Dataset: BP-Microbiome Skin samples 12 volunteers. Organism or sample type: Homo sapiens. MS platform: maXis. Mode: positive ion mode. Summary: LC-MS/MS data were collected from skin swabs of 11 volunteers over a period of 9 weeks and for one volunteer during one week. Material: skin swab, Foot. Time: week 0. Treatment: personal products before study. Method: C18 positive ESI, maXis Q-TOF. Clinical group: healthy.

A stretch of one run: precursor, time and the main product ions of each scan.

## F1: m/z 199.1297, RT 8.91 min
strong (>30%): 125.0796 155.9715 159.9543 177.9573 199.1299
medium (5-30%): 137.9564 158.9627 176.9729

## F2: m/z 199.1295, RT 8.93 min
strong (>30%): 159.9443 199.1286
medium (5-30%): 133.9651 138.9693 140.0730 149.9802 155.9719 158.0793 173.0964 175.1188 177.0418 184.0936 195.2488

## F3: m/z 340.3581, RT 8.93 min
strong (>30%): 239.0948 338.3419 340.3553
medium (5-30%): 136.9194 153.1692 163.1404 172.0988 203.0530 214.1374 217.7451 221.1404 273.1359 284.2093 301.1384 302.8055 304.1804 316.9774 325.1771 337.6767 338.1042

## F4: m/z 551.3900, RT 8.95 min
strong (>30%): 81.0442 132.9844 173.1592 239.1187 263.2545 280.2635 281.2611 298.2783 314.2688 447.4032 534.4876 535.4940 536.9949 549.4450 551.3909
medium (5-30%): 115.9654 133.0830 187.1133 196.0859 208.8930 214.1607 256.9751 257.2477 262.2562 264.2502 266.1602 272.2554 273.2509 298.3435 299.2785 389.0867 420.6850 504.4317 528.0002 542.3829 544.3616

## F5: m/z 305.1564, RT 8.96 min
strong (>30%): 305.1569
medium (5-30%): 173.1017 207.1154 239.0857 247.0881 249.1108 249.1485 278.8990

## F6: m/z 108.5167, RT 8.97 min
strong (>30%): 90.5076 99.5106 100.3739 108.5182

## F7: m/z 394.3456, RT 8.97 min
strong (>30%): 394.3457
medium (5-30%): 96.9228 139.1287 151.9782 165.0196 168.9835 177.0126 184.8928 188.9969 206.9037 210.8166 226.9455 229.0346 241.9033 242.8441 247.1192 260.9513 263.0718 270.1020 276.8774 278.8225 302.2349 314.1734 322.2549 323.2549 331.1730 332.1759 360.3652 367.2165 372.2085 379.3147 392.2613
weak (<5%): 178.9992 195.0405 243.9202 311.2592

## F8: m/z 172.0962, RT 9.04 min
strong (>30%): 172.0941
medium (5-30%): 84.0276 87.0456 88.0527 110.0988 139.9885

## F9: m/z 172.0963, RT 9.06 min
strong (>30%): 87.0445 135.9349 148.9619 153.9328 162.0302 172.0993

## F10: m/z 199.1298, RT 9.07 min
strong (>30%): 199.1299
medium (5-30%): 102.0941 123.0823 141.0605 153.0954 155.9768 172.0805

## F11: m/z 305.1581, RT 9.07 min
strong (>30%): 305.1568
medium (5-30%): 85.9113 113.0587 130.0685 138.8920 191.1072 191.1429 202.0825 204.1337 210.1187 288.0729 303.1400 303.1999
weak (<5%): 284.2863

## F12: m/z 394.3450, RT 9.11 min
strong (>30%): 90.9773 107.9692 394.3488
medium (5-30%): 120.9590 123.9352 149.0202 172.0911 173.0086 173.1070 184.9903 195.1212 200.0953 226.9594 233.0081 241.0478 249.0796 249.1078 254.0982 254.1596 265.1429 269.8704 274.9263 305.0480 322.2374 322.2660 323.2517 330.8804 337.1073 349.2596 352.1448 354.1958 357.0411 360.2071 374.1905 377.3234 390.2144

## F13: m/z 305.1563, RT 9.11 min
strong (>30%): 303.1898 305.1567
medium (5-30%): 87.0428 107.0767 194.9824 213.0016 218.8849 220.0187 246.0051 280.3186 285.2359 289.1336

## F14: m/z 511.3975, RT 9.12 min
strong (>30%): 149.1343 162.1012 168.0186 172.1041 195.1768 208.8931 212.0916 245.1080 254.0993 257.2496 265.1397 275.1670 283.1782 303.1864 305.0237 308.0552 319.1971 324.2067 332.3030 339.1837 339.7257 341.1709 357.1843 369.0898 375.7534 378.1927 381.3271 382.3328 453.3307 472.7028 477.1519 489.3748 491.3646 508.5883 511.3939
medium (5-30%): 197.0252

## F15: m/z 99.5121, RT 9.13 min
strong (>30%): 88.0061 89.0010 97.0090
medium (5-30%): 97.0227

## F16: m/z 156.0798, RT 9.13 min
strong (>30%): 156.0803
medium (5-30%): 97.0677 112.9117

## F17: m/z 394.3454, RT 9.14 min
strong (>30%): 322.2516 394.3479
medium (5-30%): 132.9959 158.9629 161.0172 161.0824 173.0076 179.0871 185.0119 193.1132 199.0225 199.1291 215.0256 225.8897 226.9516 234.1169 254.1024 262.0219 297.2619 337.2350 337.2788 347.2081 349.0255 349.1852 349.2335 350.0959 350.2038 356.7593 367.1978 372.2011 374.2096 377.3271 379.3194 390.3779
weak (<5%): 289.1166 328.1918

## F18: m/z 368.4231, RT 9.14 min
strong (>30%): 368.4261
medium (5-30%): 101.0583 107.0869 119.0664 163.0314 172.0925 184.8821 186.9339 203.1834 216.0559 271.2404 277.2019 295.0928 298.8715 300.8647 301.2146 322.1838 324.8046 327.7346 339.1909
weak (<5%): 286.8328

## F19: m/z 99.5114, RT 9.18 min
strong (>30%): 78.9993 80.9405 89.0048 97.0070

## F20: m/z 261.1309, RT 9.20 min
strong (>30%): 261.1300
medium (5-30%): 87.0464 90.9773 101.0563 135.0002 136.9613 161.0550 161.1004 163.0872 164.1170 175.0031 180.0807 184.8859 186.1126 203.0644 218.1119 228.1241 234.0925 247.1537
weak (<5%): 184.9740 259.2202

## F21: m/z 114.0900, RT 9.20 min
strong (>30%): 114.0912
medium (5-30%): 113.0723 113.1040 114.0712

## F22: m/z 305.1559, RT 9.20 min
strong (>30%): 305.1581
medium (5-30%): 82.9433 113.0575 116.9652 137.1009 153.0069 162.1492 172.1066 179.0711 189.0134 196.9721 217.0710 231.1153 234.9267 238.9167 240.8718 245.1172 263.8916 279.9125 282.0385 302.8644
weak (<5%): 300.2236

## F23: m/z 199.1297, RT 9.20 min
strong (>30%): 199.1299
medium (5-30%): 137.9659 158.9653 174.9373 196.9637
weak (<5%): 80.8797

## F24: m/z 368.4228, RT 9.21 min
strong (>30%): 368.4228
medium (5-30%): 107.0602 117.1329 120.8518 138.1037 149.1270 161.0146 184.1152 195.1156 201.1849 208.8183 208.8844 230.9884 231.0579 235.0211 240.2367 297.7315 301.0543 301.0922 301.1267 307.1729 312.2491 316.0332 325.3314 349.3597 350.3302 366.1395 366.2307 366.3753 366.4058
weak (<5%): 363.7849

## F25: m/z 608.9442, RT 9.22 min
strong (>30%): 105.0661 115.1110 117.0867 134.1215 171.1385 173.1517 174.1520 203.1634 214.1559 214.1786 232.1893 233.1672 234.1759 239.1317 241.2112 255.1586 272.7023 299.2357 302.2176 329.2260 335.1498 415.3199 427.3242 501.3600 573.3879 585.8070 600.4618 601.4218 605.7352 606.5085 606.5663 607.4112 608.9479

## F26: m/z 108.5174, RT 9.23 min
strong (>30%): 98.0120 99.5114

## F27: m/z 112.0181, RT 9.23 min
strong (>30%): 95.0608 97.0069

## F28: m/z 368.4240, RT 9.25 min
strong (>30%): 368.4238
medium (5-30%): 137.0381 144.0678 167.0407 172.0987 173.0127 184.1664 184.8874 225.1224 233.9222 245.2291 268.9696 283.1278 287.1559 296.0497 308.8824 338.8796 340.8659 366.1432 366.3296 366.3676 366.4095

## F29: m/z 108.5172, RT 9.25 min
strong (>30%): 107.9815

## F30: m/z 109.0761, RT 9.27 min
strong (>30%): 90.3564 109.0762
medium (5-30%): 82.3703

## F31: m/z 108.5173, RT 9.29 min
strong (>30%): 88.0060 92.9484

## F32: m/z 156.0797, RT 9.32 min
strong (>30%): 114.0712 139.9858 154.0659 156.0785
medium (5-30%): 137.0682 139.0654

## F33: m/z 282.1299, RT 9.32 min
strong (>30%): 80.9493 123.1197 123.9704 153.1051 160.0448 186.1134 198.2322 200.1290 208.0948 216.9169 221.0752 266.1113 280.1584 282.1277
medium (5-30%): 213.9191

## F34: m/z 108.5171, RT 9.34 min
strong (>30%): 99.5127 100.0098 100.5134

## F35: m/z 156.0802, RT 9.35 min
strong (>30%): 156.0789
medium (5-30%): 102.0921 115.0936

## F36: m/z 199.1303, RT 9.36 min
strong (>30%): 199.1287
medium (5-30%): 80.9458 114.1168 132.9638 137.9635 156.9887 167.1024 176.9889 182.9571

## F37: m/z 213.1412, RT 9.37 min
strong (>30%): 195.1261 196.1304 213.1395
medium (5-30%): 172.0988

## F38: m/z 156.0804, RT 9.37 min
strong (>30%): 156.0804
medium (5-30%): 87.0928 99.0579 125.0130 151.9807

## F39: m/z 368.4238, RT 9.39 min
strong (>30%): 368.4227
medium (5-30%): 95.1287 158.9679 198.8879 199.1375 223.8775 236.8166 241.1064 251.1230 254.1120 259.2395 281.0712 297.1728 301.2027 308.7812 309.1062 310.9719 324.2459 329.2010 366.4020
weak (<5%): 183.2316 273.0999 341.1524

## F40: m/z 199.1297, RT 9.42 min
strong (>30%): 156.1234 199.1314
medium (5-30%): 155.9744 160.0827 167.9773 181.0691 182.9599 183.0916 186.1140
weak (<5%): 178.1465
